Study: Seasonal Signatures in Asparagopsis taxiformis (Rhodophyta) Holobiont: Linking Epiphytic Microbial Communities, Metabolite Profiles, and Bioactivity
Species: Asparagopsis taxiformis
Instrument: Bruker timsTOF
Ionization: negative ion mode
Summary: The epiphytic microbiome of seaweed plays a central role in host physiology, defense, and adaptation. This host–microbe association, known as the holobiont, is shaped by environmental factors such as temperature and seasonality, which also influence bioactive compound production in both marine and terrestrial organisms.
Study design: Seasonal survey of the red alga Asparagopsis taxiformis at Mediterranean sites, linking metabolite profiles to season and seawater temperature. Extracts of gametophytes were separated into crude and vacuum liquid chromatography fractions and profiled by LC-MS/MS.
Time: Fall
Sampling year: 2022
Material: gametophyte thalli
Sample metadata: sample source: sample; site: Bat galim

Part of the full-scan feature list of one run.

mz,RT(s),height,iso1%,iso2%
687.762,728,1.2e3,-,-
587.800,729,2.7e3,52,-
738.759,729,2.4e3,-,-
216.935,729,2.0e3,-,-
414.866,729,2.0e3,-,-
474.849,729,1.8e3,-,-
534.819,729,1.8e3,-,-
758.753,729,1.6e3,-,-
468.853,729,1.6e3,-,-
690.761,729,1.6e3,-,-
661.774,729,1.2e3,-,-
361.883,730,2.0e3,-,-
852.718,730,1.8e3,-,-
520.829,730,1.6e3,-,-
662.769,730,1.6e3,-,-
428.860,731,2.4e3,-,-
328.889,731,1.9e3,-,-
331.895,731,1.8e3,-,-
335.900,731,1.7e3,-,-
401.371,731,1.6e3,-,-
732.756,731,1.6e3,-,-
256.927,731,1.5e3,-,-
368.386,731,1.3e3,-,-
634.779,731,1.2e3,-,-
522.807,732,2.9e3,-,-
270.943,732,2.8e3,-,-
351.891,732,2.0e3,-,-
668.774,732,1.4e3,-,-
628.772,733,2.8e3,-,-
673.768,733,2.3e3,-,-
646.789,733,2.1e3,-,-
322.894,733,1.8e3,-,-
694.762,733,1.6e3,-,-
567.803,733,1.6e3,-,-
779.731,733,1.6e3,-,-
734.737,734,1.8e3,-,-
178.963,734,1.7e3,-,-
373.886,735,2.2e3,-,-
771.744,735,2.1e3,-,-
693.765,735,2.1e3,-,-
160.950,736,1.8e3,-,-
138.911,736,1.5e3,-,-
555.810,736,1.5e3,-,-
654.786,736,1.4e3,-,-
178.904,736,1.3e3,-,-
630.783,736,1.2e3,-,-
670.759,737,2.3e3,-,-
641.779,737,1.7e3,-,-
310.935,738,2.8e3,-,-
562.801,738,2.4e3,-,-
402.869,738,1.7e3,-,-
596.785,738,1.5e3,-,-
608.793,738,1.3e3,-,-
350.839,738,1.2e3,-,-
368.885,739,2.4e3,-,-
364.877,739,2.0e3,-,-
425.850,739,1.7e3,-,-
449.845,739,1.6e3,-,-
648.771,739,1.6e3,-,-
576.806,739,1.5e3,-,-
184.968,739,1.5e3,-,-
396.862,740,2.1e3,-,-
348.889,740,1.7e3,-,-
284.868,740,1.3e3,-,-
397.860,741,1.2e3,-,-
166.958,742,2.2e3,-,-
244.875,742,2.2e3,-,-
564.793,742,1.9e3,-,-
470.840,742,1.8e3,-,-
428.854,742,1.7e3,-,-
188.906,742,1.2e3,-,-
376.867,743,1.6e3,-,-
381.873,744,1.5e3,-,-
436.844,746,2.6e3,-,-
393.859,747,1.2e3,-,-
344.878,747,1.2e3,-,-
638.771,748,1.3e3,-,-
429.848,749,1.6e3,-,-
500.816,749,1.4e3,-,-
410.861,749,1.3e3,-,-
272.884,750,2.5e3,-,-
330.880,750,2.1e3,-,-
426.842,751,1.4e3,-,-
224.916,752,2.8e3,-,-
446.840,752,1.4e3,-,-
392.857,753,1.2e3,-,-
304.901,755,1.7e3,-,-
158.944,755,1.7e3,-,-
476.838,756,1.6e3,-,-
452.816,756,1.6e3,-,-
154.947,761,1.8e3,-,-
472.815,763,1.1e3,-,-
264.909,764,2.9e3,-,-
142.996,765,2.0e3,-,-
198.937,766,1.3e3,-,-
260.893,772,2.2e3,-,-
176.936,786,1.9e3,-,-
201.026,791,1.3e3,-,-
198.918,792,1.2e3,-,-
158.944,797,1.3e3,-,-
156.943,802,1.5e3,-,-
217.003,804,2.6e3,-,-
291.896,808,1.7e3,-,-
311.892,809,1.5e3,-,-
434.847,811,2.8e3,-,-
500.816,811,1.9e3,-,-
306.898,812,1.5e3,-,-
364.875,813,2.2e3,-,-
397.861,814,1.4e3,-,-
310.936,815,1.9e3,-,-
417.858,815,1.7e3,-,-
367.883,816,1.7e3,-,-
344.878,817,1.8e3,-,-
347.887,818,2.2e3,-,-
246.943,818,1.6e3,-,-
262.908,818,1.3e3,-,-
204.971,819,2.0e3,-,-
134.973,819,1.2e3,-,-
166.958,822,2.4e3,-,-
512.981,823,2.1e3,-,-
341.045,823,1.7e3,-,-
321.081,823,1.6e3,-,-
407.016,824,2.4e3,-,-
355.150,825,2.5e3,-,-
461.115,825,1.9e3,-,-
612.797,828,1.7e3,-,-
456.835,829,2.3e3,-,-
376.907,829,2.0e3,-,-
156.944,829,1.7e3,-,-
416.900,830,1.5e3,-,-
522.807,830,1.4e3,-,-
364.875,831,1.4e3,-,-
546.826,831,1.4e3,-,-
344.879,831,1.2e3,-,-
288.888,832,2.6e3,-,-
350.840,833,1.3e3,-,-
284.868,833,1.3e3,-,-
184.968,834,1.7e3,-,-
458.828,834,1.3e3,-,-
244.875,838,2.7e3,-,-
171.139,840,2.3e3,-,-
354.860,841,1.2e3,-,-
392.855,843,1.8e3,-,-
178.903,845,1.7e3,-,-
274.182,850,2.6e3,-,-
248.896,851,1.4e3,-,-
443.142,854,2.0e3,-,-
118.927,854,1.3e3,-,-
188.905,856,1.2e3,-,-
366.166,857,2.8e3,-,-
405.156,858,1.2e3,-,-
468.289,862,1.8e3,-,-
343.268,862,1.6e3,-,-
367.164,863,1.8e3,-,-
453.271,864,2.6e3,-,-
116.962,864,1.6e3,-,-
221.155,864,1.2e3,-,-
467.231,865,2.5e3,-,-
449.294,865,1.4e3,-,-
184.864,865,1.2e3,-,-
409.265,866,2.8e3,-,-
533.352,866,2.8e3,47,-
225.186,866,2.4e3,-,-
701.594,866,1.9e3,-,-
419.151,866,1.7e3,-,-
327.180,867,1.6e3,-,-
617.483,867,1.5e3,-,-
299.045,868,1.2e3,-,-
325.312,869,2.9e3,-,-
375.294,869,2.2e3,-,-
641.573,869,2.2e3,-,-
489.269,869,2.0e3,-,-
465.224,869,1.8e3,-,-
469.239,869,1.8e3,-,-
213.186,870,2.4e3,-,-
100.934,870,1.5e3,-,-
519.391,871,2.3e3,-,-
312.291,871,2.2e3,-,-
613.173,871,1.6e3,-,-
534.409,872,2.2e3,-,-
690.284,872,1.3e3,-,-
156.955,874,2.0e3,-,-
475.387,874,1.4e3,-,-
118.927,874,1.3e3,-,-
119.947,875,2.0e3,-,-
236.106,875,1.1e3,-,-
535.212,877,1.3e3,-,-
221.067,880,1.7e3,-,-
134.895,883,2.1e3,-,-
354.860,886,1.4e3,-,-
248.896,887,1.8e3,-,-
